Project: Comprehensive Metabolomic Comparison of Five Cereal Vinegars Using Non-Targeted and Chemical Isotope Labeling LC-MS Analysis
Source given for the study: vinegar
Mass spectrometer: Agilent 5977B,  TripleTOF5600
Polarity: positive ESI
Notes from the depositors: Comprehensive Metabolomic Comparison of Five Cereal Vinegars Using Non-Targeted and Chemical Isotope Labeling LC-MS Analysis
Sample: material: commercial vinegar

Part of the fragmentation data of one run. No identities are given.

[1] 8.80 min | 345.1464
206.081;100
207.091;69
267.114;48
327.125;40
221.112;27
328.081;27
193.080;20
167.051;19
249.102;17
192.016;10
205.068;5

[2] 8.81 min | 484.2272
207.117;100
400.186;76
466.213;65
237.126;55
265.116;40
255.130;39
129.097;25
183.146;22
235.104;21
108.048;17
412.205;17
343.142;15
70.066;15
166.050;11
138.054;10
283.131;9
277.113;9
273.129;9

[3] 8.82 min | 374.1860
374.183;100
269.995;66
269.008;66
284.054;61
252.960;54
358.067;51
73.047;35
346.090;33
320.172;32
267.999;29
253.970;21
251.961;21
74.048;19
172.080;18
98.988;13
357.073;8

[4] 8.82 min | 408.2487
199.179;100
86.097;97
227.175;38
136.077;16
295.173;8
69.072;5
123.047;4
149.023;4
144.092;2

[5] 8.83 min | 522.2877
486.242;100
320.161;49
239.107;28
174.083;12
91.051;9

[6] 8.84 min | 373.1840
373.185;100
268.994;95
169.077;48
357.065;42
252.961;39
267.004;39
283.039;35
269.008;29
73.047;21
211.141;20
309.181;18
250.990;16
283.065;15
251.974;12
267.996;10
266.029;10
250.967;9
182.055;8

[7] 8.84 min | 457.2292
86.099;100
183.112;47
324.177;35
247.125;31
213.123;29
324.202;18
321.110;13
249.080;8
120.077;5

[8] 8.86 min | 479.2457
479.252;100
279.131;15
70.068;9
279.148;6
93.044;3
193.007;2

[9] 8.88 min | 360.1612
70.066;100
213.127;54
120.083;50
245.138;33
217.137;31
217.122;28
229.161;27
86.103;25
213.116;24
116.066;19
103.060;9
245.123;7

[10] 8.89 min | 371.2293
266.996;100
250.966;48
355.066;43
73.048;33
281.050;22
248.991;21
265.022;20
147.063;8
129.055;6
149.044;6
178.962;5
268.976;5
222.941;5
205.019;4
207.023;3
285.016;3
202.998;2
144.103;2

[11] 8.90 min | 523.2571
523.255;100
365.210;48
247.114;42
358.192;30
248.105;27
344.171;23
171.115;22
295.090;21
242.090;19
70.067;13
321.094;11
313.065;11
165.103;8
120.073;7
277.137;5
267.127;5

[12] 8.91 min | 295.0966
249.093;100
84.962;93
124.007;16
249.075;14
108.007;6

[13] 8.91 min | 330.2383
72.083;100
171.149;85
199.146;32
55.059;13
231.173;12
86.099;11
132.106;5
182.124;4
98.983;3
153.136;2
57.062;1

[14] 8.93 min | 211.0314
70.067;100
138.128;22
98.061;20
183.149;12
72.047;10
154.074;9
114.093;9
86.098;8
153.065;4
194.117;4
155.153;3
127.087;3
68.051;2
166.122;2
209.128;2
167.155;1
58.031;1
137.072;1

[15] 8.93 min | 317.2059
158.115;100
299.111;48
112.119;37
253.103;33
158.103;26
156.891;26
142.022;25
254.938;11
56.967;5

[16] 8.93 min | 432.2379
197.134;100
86.104;66
110.069;56
156.073;45
267.106;29
72.085;15

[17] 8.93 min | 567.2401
357.070;100
254.007;49
356.069;33
521.172;28
521.203;28
283.072;23
310.069;22
356.091;19
139.130;17
210.003;14
357.033;14
311.072;13
295.101;13
264.052;12
254.987;8
255.003;8
283.080;4
195.024;3

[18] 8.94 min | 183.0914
183.090;100
115.054;74
168.067;22
140.049;15
89.040;12
154.065;11
142.064;10
128.053;8
181.074;8
141.055;7
167.063;6
127.054;5
155.075;4
129.067;4
114.046;3
139.057;3
65.040;3
63.024;3

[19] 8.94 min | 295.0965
249.088;100
295.092;57
84.961;51
267.098;19
277.090;15
136.003;8
211.147;7
207.033;5
86.100;4
71.953;4
124.011;4
98.973;3
136.074;3
137.016;1

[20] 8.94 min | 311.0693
267.083;100
195.020;47
169.002;30
209.007;21
166.989;19
221.074;16
311.065;16
223.018;13
249.081;12
180.022;11
124.080;11
211.147;11
265.070;10
181.007;10
165.007;8
153.998;8
123.984;7
224.994;7

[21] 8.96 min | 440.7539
335.686;100
249.090;89
335.184;47
230.116;41
156.885;31
250.098;30
211.146;20
415.222;16
211.132;13
193.138;12
86.099;12
165.138;11
84.962;10
184.151;9
164.046;9
70.068;9
147.016;8
212.136;5

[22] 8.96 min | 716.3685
506.233;100
295.096;93
296.099;43
505.233;33
249.088;10
505.255;8
313.110;8
250.094;7
314.115;4
506.115;4
459.224;3
460.221;3
267.087;2
716.362;2
313.124;1

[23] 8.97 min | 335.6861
295.095;100
249.091;85
84.961;30
267.100;20
313.113;16
211.149;9
221.096;6
120.081;4
149.021;3
230.113;3
166.086;2
207.042;2
124.007;2
138.019;2
233.103;2
211.139;2
193.131;2
71.959;2

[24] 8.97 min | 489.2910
279.116;100
235.125;28
183.090;17
489.285;11
376.184;9
297.120;9
429.999;8
183.153;8
187.072;8
445.258;6
193.138;6
443.250;6
233.127;6
86.098;6
70.065;6
251.111;5
251.129;5
182.066;4

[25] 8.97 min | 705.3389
495.203;100
285.066;35
249.092;32
459.231;26
303.080;7
513.211;6
267.095;5
495.157;2
477.221;2
513.229;2
475.217;1

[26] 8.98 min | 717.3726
507.227;100
295.092;53
506.229;48
297.060;47
296.103;26
279.052;23
297.076;17
297.107;15
251.090;15
507.183;14
507.260;12
296.086;11
249.086;9
507.297;8
487.281;8
507.094;6
507.037;6
297.091;5

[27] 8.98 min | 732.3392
522.215;100
312.081;50
476.194;38
521.212;28
475.186;22
522.179;21
521.171;16
330.091;16
522.251;15
476.235;14
312.099;14
268.095;11
360.116;8
522.104;8
522.320;8
732.336;7
267.077;6
311.053;6

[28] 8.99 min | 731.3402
475.198;100
311.073;65
521.221;29
521.159;16
521.116;11
521.184;11
521.203;11
267.074;10

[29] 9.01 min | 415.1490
249.091;100
159.010;72
369.148;64
415.149;62
229.153;40
267.096;33
205.019;14
397.132;12
397.141;12
397.150;12
187.011;11
272.144;10
265.062;10
177.023;8
124.008;7
267.111;7
211.148;6
86.096;6

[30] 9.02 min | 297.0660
281.049;100
248.988;69
265.021;58
159.011;44
191.001;29
131.001;27
205.023;16
207.031;14
279.066;12
205.012;12
56.967;11
179.002;10
177.022;10
73.047;9
192.977;8
82.984;8
176.989;7
250.962;6

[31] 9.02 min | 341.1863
226.003;100
182.100;65
295.100;59
71.068;58
249.085;54
70.067;37
77.044;28
229.028;28
212.137;27
165.077;27
152.057;23
228.088;21
120.080;20
205.023;20
159.006;17
84.046;17
152.069;14
210.095;13

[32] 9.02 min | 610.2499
173.092;100
355.064;90
136.076;31
400.980;28
267.004;26
281.056;23
336.153;22
221.082;22
147.066;17
70.068;12
326.965;12
268.981;11
73.047;8
444.122;6
205.055;5
250.958;3
247.111;3
119.049;2

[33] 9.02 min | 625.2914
415.157;100
369.151;61
187.006;41
397.140;39
249.100;29
415.079;25
159.017;15
249.083;15
607.291;11
159.011;10
397.162;9
177.020;9
307.060;8
205.029;7
379.090;6
282.047;5
185.121;4
571.282;4

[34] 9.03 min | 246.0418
159.012;100
56.968;20
205.010;11
77.038;6
177.014;6
177.028;4

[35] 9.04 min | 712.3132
498.183;100
399.117;51
371.122;46
353.117;33
215.137;33
470.181;23
470.158;9
238.073;4
381.099;4

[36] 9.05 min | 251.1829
159.012;100
177.022;14
56.967;11
156.998;4
84.961;3
205.005;3
205.021;3
91.053;3
187.032;1

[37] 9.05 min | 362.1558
249.080;100
316.100;29
211.151;24
116.065;24
72.080;19
70.067;14
130.999;13
86.098;10
211.142;8

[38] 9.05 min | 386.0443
191.988;100
209.998;61
210.011;30
237.988;27
176.963;18
219.978;15
91.058;11
174.983;5
172.888;3
84.079;2

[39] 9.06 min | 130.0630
130.064;100
77.039;83
60.986;37
103.057;33
51.029;23
84.080;18
55.936;11
50.019;7
56.047;4
53.043;4

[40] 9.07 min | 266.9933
174.980;100
192.991;94
91.056;49
156.891;27
249.125;26
72.938;23
176.997;22
220.992;8
159.004;7
55.934;4

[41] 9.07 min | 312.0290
192.993;100
191.992;38
55.935;35
70.064;30
174.978;30
178.981;18
133.976;16
103.053;14
91.066;13
115.955;12
73.046;12
163.974;12
149.023;11
105.070;9
91.052;4

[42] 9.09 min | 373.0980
268.993;100
357.072;47
252.968;32
73.050;28
250.980;27
252.954;21
283.033;17
266.999;16
224.934;15
355.163;15
211.138;14
265.012;14
357.089;13
309.169;12
207.015;12
309.189;11
194.116;10
74.048;10

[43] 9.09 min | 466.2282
301.152;100
283.137;51
72.083;50
166.094;47
265.154;40
265.138;37
184.071;36
174.090;34
157.064;32
224.102;30
248.102;29
115.047;27
255.139;25
187.104;18
202.079;17
178.093;16
156.076;14
184.060;14

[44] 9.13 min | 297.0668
281.049;100
265.021;58
248.987;57
191.000;23
178.999;17
205.014;17
159.007;11
207.028;10
176.986;9
203.000;8
281.026;6
207.041;6
267.003;5
297.064;5
73.048;5
175.981;4
140.917;3
130.999;3

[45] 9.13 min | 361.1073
315.106;100
150.980;37
70.066;15
214.115;10
213.121;10
333.108;10
120.085;9
361.103;8
144.998;7
246.081;4
166.055;4
122.985;2

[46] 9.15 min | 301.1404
301.144;100
283.115;27
167.057;25
211.077;14
176.070;13
206.089;9
168.097;4

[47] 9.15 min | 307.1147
307.119;100
144.102;31
70.067;23
136.073;23
91.055;16
147.043;13
119.043;9
147.074;7
82.990;7
55.937;3
57.072;2

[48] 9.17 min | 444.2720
228.133;100
86.098;72
253.101;53
174.995;44
72.083;37
426.249;23
70.069;9

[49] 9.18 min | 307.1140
70.066;100
307.118;76
136.077;72
144.102;72
91.058;50
82.982;8
119.063;7
119.050;3
116.073;3
98.050;3

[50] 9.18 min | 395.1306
395.132;100
287.044;6
305.162;5
233.136;4
305.143;3
277.101;3
377.140;2
185.060;1
140.983;1

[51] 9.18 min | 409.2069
264.138;100
244.123;96
72.084;91
391.221;76
86.099;71
393.133;61
120.087;51
178.069;46
188.037;42
145.067;42
264.160;38
132.103;35
216.130;34
409.203;23
201.121;22
166.086;20
292.127;13
277.119;13

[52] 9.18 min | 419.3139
149.024;100
71.087;15
120.080;15
70.067;9
245.128;8
356.175;8
169.134;7
315.080;5
72.080;2

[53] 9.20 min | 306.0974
119.073;100
288.166;93
120.085;40
204.096;39
214.008;36
191.092;34
204.111;26
97.027;24
132.076;21
115.036;20
188.111;17
103.062;12
69.034;5

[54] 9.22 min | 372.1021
267.997;100
266.995;66
251.967;60
356.064;43
73.048;37
230.021;28
285.018;24
313.017;24
249.988;21
266.022;18
147.067;16
331.029;14
74.049;13
250.956;13
356.084;11
355.071;10
207.031;10
133.012;9

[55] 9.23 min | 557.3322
279.171;100
86.098;32
166.087;11
279.092;7
280.174;7
281.180;4
120.080;4
279.127;2
279.107;1
87.098;1
69.071;1
557.328;1
233.167;1
201.045;1

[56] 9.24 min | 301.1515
301.148;100
188.068;37
283.095;6
167.060;6
154.083;6
239.089;6
167.068;3
120.080;3
84.083;2

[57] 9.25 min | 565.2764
151.076;100
137.046;56
279.173;20
325.064;16
287.115;10
337.052;9
307.056;8
451.096;8
445.103;8
379.086;6
295.059;6
86.095;4
119.048;4
529.121;4
457.101;4
409.114;4
349.072;3
333.065;3

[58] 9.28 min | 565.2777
379.081;100
547.146;90
529.134;63
151.076;62
457.107;61
511.123;55
397.093;55
325.070;51
445.108;50
469.112;43
337.070;43
349.073;42
451.100;41
295.059;40
493.113;38
307.058;34
433.090;34
391.081;32

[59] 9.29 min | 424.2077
231.133;100
288.085;50
132.067;38
86.063;32
142.053;22
72.085;12
259.133;11
159.073;9
58.073;2

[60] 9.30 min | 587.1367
587.132;100
569.118;85
215.138;16
509.117;14
551.126;11
159.029;9
467.077;7
497.102;7
551.106;6
309.085;6
309.095;6
419.086;4
437.078;4
585.264;3
309.182;3
491.097;3
479.098;3
533.119;2

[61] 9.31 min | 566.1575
380.091;100
512.121;68
350.072;51
548.143;50
398.095;49
530.148;40
338.074;40
470.116;36
494.126;35
428.103;34
458.116;33
476.102;32
296.060;32
307.055;30
410.091;30
326.060;29
434.097;29
308.066;28

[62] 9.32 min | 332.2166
173.131;100
86.098;62
128.104;27
151.076;25
207.062;11
98.987;10
119.045;8
60.051;4
60.044;2

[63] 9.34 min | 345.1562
195.090;100
327.132;45
267.110;19
285.125;10
207.086;10
193.079;9
182.084;8
167.071;7
206.087;6
221.101;5
225.104;4
224.099;4
168.071;4
181.070;3
249.099;3
205.072;3
115.051;3
194.077;2

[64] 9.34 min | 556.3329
215.137;100
279.135;54
326.152;29
185.165;28
70.064;28
280.131;27
209.094;13
342.203;9
86.096;6
181.094;3

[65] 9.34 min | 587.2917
215.133;100
569.121;54
551.320;40
497.079;25
569.099;20
261.158;18
569.143;14

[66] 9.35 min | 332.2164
173.128;100
314.034;17
247.112;10
86.094;10
206.113;9
151.080;8
132.101;8
201.122;7
201.131;3
60.051;3
86.102;2

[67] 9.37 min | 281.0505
248.984;100
151.024;62
207.031;61
150.027;45
265.021;34
216.985;31
149.025;29
148.902;26
178.997;14
281.052;13
205.005;8
56.941;4

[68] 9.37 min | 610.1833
355.075;100
610.186;77
355.058;46
400.980;39
281.045;35
147.067;33
267.003;23
326.958;18
415.048;17
268.984;14
221.076;11
448.115;11
401.003;10
384.965;10
221.090;6
73.049;3
265.025;3
221.068;3

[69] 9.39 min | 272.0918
124.040;100
214.088;50
198.088;28
84.961;16
55.019;13
105.036;9
103.055;9
71.955;7
54.040;6
96.050;6
156.880;6
72.086;4
77.042;2

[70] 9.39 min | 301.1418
211.088;100
167.058;71
193.072;57

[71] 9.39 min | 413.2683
413.268;100
301.130;40
365.205;22
213.162;21
201.117;16
182.091;12
86.096;8
122.058;6
187.109;4
185.162;4

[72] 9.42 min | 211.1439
70.066;100
211.142;94
183.059;47
72.043;27
98.065;19
114.086;19
86.098;16
98.057;14
56.965;13
155.154;13
94.031;10
183.158;9
110.974;7
170.062;5
95.080;3
80.056;3
58.995;3

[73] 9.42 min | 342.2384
199.181;100
86.099;81
116.072;52
227.181;47
70.068;45
296.065;19
301.157;15
230.035;13
200.040;9
227.167;7
72.085;2

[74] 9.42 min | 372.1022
267.999;100
267.000;35
282.050;30
251.964;27
73.048;23
356.069;18
250.965;14
356.082;13
222.933;10
248.989;10
207.036;10
266.021;9
249.994;8
327.071;8
223.934;8
269.978;7
326.023;6
251.004;6
